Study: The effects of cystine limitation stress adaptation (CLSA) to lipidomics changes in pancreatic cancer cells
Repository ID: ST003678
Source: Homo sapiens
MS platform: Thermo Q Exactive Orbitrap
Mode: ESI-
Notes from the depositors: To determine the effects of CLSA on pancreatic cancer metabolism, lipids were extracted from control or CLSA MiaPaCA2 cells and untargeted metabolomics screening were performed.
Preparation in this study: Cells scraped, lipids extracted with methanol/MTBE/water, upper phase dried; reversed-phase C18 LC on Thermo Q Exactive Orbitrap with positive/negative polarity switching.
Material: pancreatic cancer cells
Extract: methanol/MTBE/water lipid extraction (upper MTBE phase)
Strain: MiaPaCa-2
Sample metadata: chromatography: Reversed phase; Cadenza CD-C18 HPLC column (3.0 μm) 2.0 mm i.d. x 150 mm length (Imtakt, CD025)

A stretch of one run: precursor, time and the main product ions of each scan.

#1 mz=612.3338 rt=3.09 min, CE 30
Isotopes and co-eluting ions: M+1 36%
BEGIN PEAKS
peak_mz 50.970 | intensity 0.42
peak_mz 60.090 | intensity 0.47
peak_mz 61.988 | intensity 1.00
peak_mz 113.887 | intensity 0.40
peak_mz 283.243 | intensity 0.54
peak_mz 327.233 | intensity 0.69
peak_mz 344.822 | intensity 0.45
peak_mz 379.725 | intensity 0.45
peak_mz 463.734 | intensity 0.45
peak_mz 506.440 | intensity 0.52
peak_mz 560.410 | intensity 0.46
peak_mz 565.358 | intensity 0.51
END PEAKS

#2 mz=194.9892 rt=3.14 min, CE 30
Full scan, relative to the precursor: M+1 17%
BEGIN PEAKS
peak_mz 68.975 | intensity 0.05
peak_mz 92.930 | intensity 0.07
peak_mz 130.994 | intensity 1.00
END PEAKS

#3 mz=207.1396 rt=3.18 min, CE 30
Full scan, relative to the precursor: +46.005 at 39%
BEGIN PEAKS
peak_mz 61.988 | intensity 0.01
peak_mz 118.994 | intensity 0.08
peak_mz 139.002 | intensity 0.02
peak_mz 142.993 | intensity 0.02
peak_mz 160.948 | intensity 0.03
peak_mz 162.984 | intensity 0.34
peak_mz 163.005 | intensity 0.06
peak_mz 166.993 | intensity 0.01
peak_mz 187.000 | intensity 0.03
peak_mz 207.140 | intensity 1.00
END PEAKS

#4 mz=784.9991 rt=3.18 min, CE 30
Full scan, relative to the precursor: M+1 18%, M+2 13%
BEGIN PEAKS
peak_mz 105.935 | intensity 1.00
peak_mz 124.151 | intensity 0.74
peak_mz 126.912 | intensity 0.83
peak_mz 152.083 | intensity 0.73
peak_mz 256.209 | intensity 0.83
peak_mz 264.838 | intensity 0.72
peak_mz 316.820 | intensity 0.80
peak_mz 327.671 | intensity 0.98
peak_mz 494.881 | intensity 0.84
peak_mz 561.458 | intensity 0.94
peak_mz 654.522 | intensity 0.74
END PEAKS

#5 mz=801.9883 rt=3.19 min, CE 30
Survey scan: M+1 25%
BEGIN PEAKS
peak_mz 61.988 | intensity 1.00
END PEAKS

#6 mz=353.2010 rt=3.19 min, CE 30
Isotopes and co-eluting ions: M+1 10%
BEGIN PEAKS
peak_mz 61.988 | intensity 0.06
peak_mz 96.961 | intensity 0.04
peak_mz 112.987 | intensity 0.01
peak_mz 115.089 | intensity 0.01
peak_mz 126.119 | intensity 0.01
peak_mz 148.958 | intensity 0.02
peak_mz 194.071 | intensity 0.01
peak_mz 216.950 | intensity 0.01
peak_mz 228.990 | intensity 0.01
peak_mz 248.996 | intensity 0.02
peak_mz 353.201 | intensity 1.00
END PEAKS

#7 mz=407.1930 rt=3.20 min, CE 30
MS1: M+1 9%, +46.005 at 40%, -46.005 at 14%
BEGIN PEAKS
peak_mz 57.034 | intensity 0.22
peak_mz 61.988 | intensity 1.00
peak_mz 87.124 | intensity 0.09
peak_mz 113.062 | intensity 0.10
peak_mz 134.949 | intensity 0.09
peak_mz 264.206 | intensity 0.10
END PEAKS

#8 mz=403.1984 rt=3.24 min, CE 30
BEGIN PEAKS
peak_mz 87.009 | intensity 1.00
peak_mz 97.067 | intensity 0.21
peak_mz 99.046 | intensity 0.29
peak_mz 112.987 | intensity 0.71
peak_mz 113.062 | intensity 0.14
peak_mz 113.152 | intensity 0.11
peak_mz 145.052 | intensity 0.13
peak_mz 174.957 | intensity 0.11
peak_mz 217.192 | intensity 0.11
peak_mz 273.775 | intensity 0.11
peak_mz 278.986 | intensity 0.11
peak_mz 298.762 | intensity 0.12
peak_mz 375.382 | intensity 0.12
peak_mz 403.198 | intensity 0.17
END PEAKS

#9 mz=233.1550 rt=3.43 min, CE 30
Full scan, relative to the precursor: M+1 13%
BEGIN PEAKS
peak_mz 83.051 | intensity 0.01
peak_mz 96.971 | intensity 0.02
peak_mz 100.927 | intensity 0.01
peak_mz 116.922 | intensity 0.01
peak_mz 164.928 | intensity 0.01
peak_mz 164.945 | intensity 0.01
peak_mz 186.948 | intensity 0.01
peak_mz 233.155 | intensity 1.00
END PEAKS

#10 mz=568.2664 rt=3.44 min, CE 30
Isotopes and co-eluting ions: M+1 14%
BEGIN PEAKS
peak_mz 61.988 | intensity 0.19
peak_mz 214.049 | intensity 0.10
peak_mz 259.242 | intensity 0.09
peak_mz 303.233 | intensity 1.00
END PEAKS

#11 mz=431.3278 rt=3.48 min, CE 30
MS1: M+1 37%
BEGIN PEAKS
peak_mz 61.988 | intensity 0.05
peak_mz 112.987 | intensity 0.04
peak_mz 145.099 | intensity 0.54
peak_mz 431.328 | intensity 1.00
END PEAKS

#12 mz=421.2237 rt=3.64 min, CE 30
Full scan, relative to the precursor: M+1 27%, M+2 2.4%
BEGIN PEAKS
peak_mz 199.171 | intensity 1.00
peak_mz 200.174 | intensity 0.04
END PEAKS

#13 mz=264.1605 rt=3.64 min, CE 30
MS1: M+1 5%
BEGIN PEAKS
peak_mz 61.988 | intensity 0.01
peak_mz 68.996 | intensity 0.01
peak_mz 112.987 | intensity 0.04
peak_mz 264.160 | intensity 1.00
END PEAKS

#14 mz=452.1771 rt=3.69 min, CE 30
BEGIN PEAKS
peak_mz 61.988 | intensity 1.00
peak_mz 408.989 | intensity 0.05
END PEAKS

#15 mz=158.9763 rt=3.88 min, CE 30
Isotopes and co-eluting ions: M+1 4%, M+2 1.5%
BEGIN PEAKS
peak_mz 57.034 | intensity 0.07
peak_mz 97.067 | intensity 0.17
peak_mz 101.025 | intensity 0.05
peak_mz 115.922 | intensity 1.00
peak_mz 116.922 | intensity 0.04
peak_mz 130.985 | intensity 0.11
END PEAKS

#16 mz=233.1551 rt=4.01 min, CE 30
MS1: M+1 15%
BEGIN PEAKS
peak_mz 83.051 | intensity 0.02
peak_mz 96.971 | intensity 0.03
peak_mz 112.987 | intensity 0.01
peak_mz 164.945 | intensity 0.01
peak_mz 164.958 | intensity 0.01
peak_mz 186.947 | intensity 0.01
peak_mz 233.155 | intensity 1.00
END PEAKS

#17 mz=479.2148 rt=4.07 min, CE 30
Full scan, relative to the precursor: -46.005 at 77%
BEGIN PEAKS
peak_mz 61.988 | intensity 1.00
peak_mz 68.931 | intensity 0.14
peak_mz 68.932 | intensity 0.47
peak_mz 68.935 | intensity 0.65
peak_mz 123.083 | intensity 0.10
peak_mz 225.975 | intensity 0.09
peak_mz 255.233 | intensity 0.09
END PEAKS

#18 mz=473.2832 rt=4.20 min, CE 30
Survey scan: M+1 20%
BEGIN PEAKS
peak_mz 61.988 | intensity 0.01
peak_mz 87.009 | intensity 0.01
peak_mz 99.046 | intensity 0.01
peak_mz 101.070 | intensity 0.01
peak_mz 112.987 | intensity 0.01
peak_mz 434.840 | intensity 0.01
peak_mz 473.283 | intensity 1.00
END PEAKS

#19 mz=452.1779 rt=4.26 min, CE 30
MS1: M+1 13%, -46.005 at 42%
BEGIN PEAKS
peak_mz 61.988 | intensity 1.00
peak_mz 112.987 | intensity 0.07
END PEAKS

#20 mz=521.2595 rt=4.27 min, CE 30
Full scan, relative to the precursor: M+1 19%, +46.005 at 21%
BEGIN PEAKS
peak_mz 61.988 | intensity 0.49
peak_mz 68.961 | intensity 1.00
peak_mz 68.963 | intensity 0.39
peak_mz 70.061 | intensity 0.11
peak_mz 145.123 | intensity 0.11
peak_mz 160.194 | intensity 0.10
peak_mz 206.168 | intensity 0.11
peak_mz 333.092 | intensity 0.11
peak_mz 334.325 | intensity 0.11
peak_mz 358.194 | intensity 0.12
peak_mz 362.896 | intensity 0.11
peak_mz 423.430 | intensity 0.12
END PEAKS

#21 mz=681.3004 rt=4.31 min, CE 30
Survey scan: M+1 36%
BEGIN PEAKS
peak_mz 61.988 | intensity 0.15
peak_mz 69.917 | intensity 0.14
peak_mz 78.959 | intensity 1.00
peak_mz 84.002 | intensity 0.14
peak_mz 279.291 | intensity 0.14
peak_mz 362.278 | intensity 0.18
peak_mz 653.301 | intensity 0.65
peak_mz 681.299 | intensity 0.29
END PEAKS

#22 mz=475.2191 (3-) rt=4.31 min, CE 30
BEGIN PEAKS
peak_mz 112.987 | intensity 1.00
peak_mz 168.044 | intensity 0.59
peak_mz 194.017 | intensity 0.45
peak_mz 229.308 | intensity 0.53
peak_mz 237.538 | intensity 0.51
peak_mz 245.357 | intensity 0.52
peak_mz 266.589 | intensity 0.51
peak_mz 330.936 | intensity 0.51
peak_mz 684.075 | intensity 0.57
peak_mz 734.390 | intensity 0.57
peak_mz 741.950 | intensity 0.58
peak_mz 1205.750 | intensity 0.65
peak_mz 1236.375 | intensity 0.73
peak_mz 1364.064 | intensity 0.67
END PEAKS

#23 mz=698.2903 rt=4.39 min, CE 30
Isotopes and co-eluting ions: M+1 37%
BEGIN PEAKS
peak_mz 61.988 | intensity 1.00
END PEAKS

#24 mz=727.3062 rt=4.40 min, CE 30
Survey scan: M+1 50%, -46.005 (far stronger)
BEGIN PEAKS
peak_mz 70.063 | intensity 0.89
peak_mz 93.038 | intensity 0.84
peak_mz 227.952 | intensity 0.98
peak_mz 348.680 | intensity 0.99
peak_mz 503.778 | intensity 0.97
peak_mz 564.442 | intensity 1.00
END PEAKS

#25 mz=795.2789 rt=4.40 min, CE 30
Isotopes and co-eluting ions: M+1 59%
BEGIN PEAKS
peak_mz 59.034 | intensity 0.07
peak_mz 64.986 | intensity 0.08
peak_mz 65.942 | intensity 0.07
peak_mz 67.937 | intensity 0.07
peak_mz 85.016 | intensity 0.07
peak_mz 115.922 | intensity 1.00
peak_mz 135.016 | intensity 0.06
peak_mz 158.976 | intensity 0.32
peak_mz 189.207 | intensity 0.07
peak_mz 316.154 | intensity 0.09
peak_mz 343.396 | intensity 0.08
peak_mz 465.653 | intensity 0.08
peak_mz 686.607 | intensity 0.08
peak_mz 700.530 | intensity 0.07
END PEAKS

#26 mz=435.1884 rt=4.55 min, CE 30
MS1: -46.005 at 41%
BEGIN PEAKS
peak_mz 61.988 | intensity 1.00
peak_mz 69.066 | intensity 0.11
peak_mz 72.064 | intensity 0.10
peak_mz 73.014 | intensity 0.10
peak_mz 87.009 | intensity 0.22
peak_mz 113.062 | intensity 0.20
peak_mz 152.997 | intensity 0.23
peak_mz 309.069 | intensity 0.12
peak_mz 393.252 | intensity 0.13
END PEAKS

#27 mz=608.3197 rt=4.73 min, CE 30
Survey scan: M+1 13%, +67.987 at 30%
BEGIN PEAKS
peak_mz 61.988 | intensity 0.27
peak_mz 69.025 | intensity 0.36
peak_mz 79.889 | intensity 0.05
peak_mz 112.987 | intensity 1.00
peak_mz 176.785 | intensity 0.04
peak_mz 197.991 | intensity 0.05
END PEAKS

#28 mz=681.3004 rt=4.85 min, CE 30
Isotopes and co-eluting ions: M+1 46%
BEGIN PEAKS
peak_mz 57.901 | intensity 0.71
peak_mz 61.988 | intensity 0.80
peak_mz 125.082 | intensity 0.69
peak_mz 125.153 | intensity 0.69
peak_mz 129.911 | intensity 0.74
peak_mz 164.905 | intensity 0.70
peak_mz 164.943 | intensity 0.68
peak_mz 280.702 | intensity 0.83
peak_mz 319.123 | intensity 0.73
peak_mz 368.878 | intensity 0.79
peak_mz 391.345 | intensity 0.80
peak_mz 431.778 | intensity 0.83
peak_mz 462.400 | intensity 1.00
peak_mz 484.001 | intensity 0.84
peak_mz 525.232 | intensity 0.81
peak_mz 615.865 | intensity 0.78
END PEAKS

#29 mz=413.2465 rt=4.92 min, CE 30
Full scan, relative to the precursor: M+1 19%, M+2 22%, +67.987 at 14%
BEGIN PEAKS
peak_mz 61.988 | intensity 0.18
peak_mz 69.070 | intensity 0.65
peak_mz 69.072 | intensity 1.00
peak_mz 84.951 | intensity 0.13
peak_mz 94.007 | intensity 0.13
peak_mz 112.987 | intensity 0.22
peak_mz 131.083 | intensity 0.13
peak_mz 141.979 | intensity 0.13
peak_mz 160.160 | intensity 0.13
peak_mz 209.205 | intensity 0.13
peak_mz 213.790 | intensity 0.14
peak_mz 297.081 | intensity 0.14
peak_mz 326.944 | intensity 0.12
peak_mz 382.268 | intensity 0.13
END PEAKS

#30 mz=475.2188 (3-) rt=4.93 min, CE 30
BEGIN PEAKS
peak_mz 101.066 | intensity 0.24
peak_mz 101.190 | intensity 0.21
peak_mz 101.595 | intensity 0.20
peak_mz 102.461 | intensity 0.22
peak_mz 112.987 | intensity 1.00
peak_mz 129.057 | intensity 0.23
peak_mz 143.072 | intensity 0.31
peak_mz 148.226 | intensity 0.21
peak_mz 152.491 | intensity 0.25
peak_mz 173.046 | intensity 0.27
peak_mz 207.163 | intensity 0.24
peak_mz 267.284 | intensity 0.21
peak_mz 301.744 | intensity 0.25
peak_mz 325.920 | intensity 0.24
peak_mz 387.789 | intensity 0.21
peak_mz 389.834 | intensity 0.23
peak_mz 766.125 | intensity 0.28
peak_mz 884.946 | intensity 0.26
peak_mz 1080.677 | intensity 0.27
peak_mz 1295.659 | intensity 0.26
END PEAKS
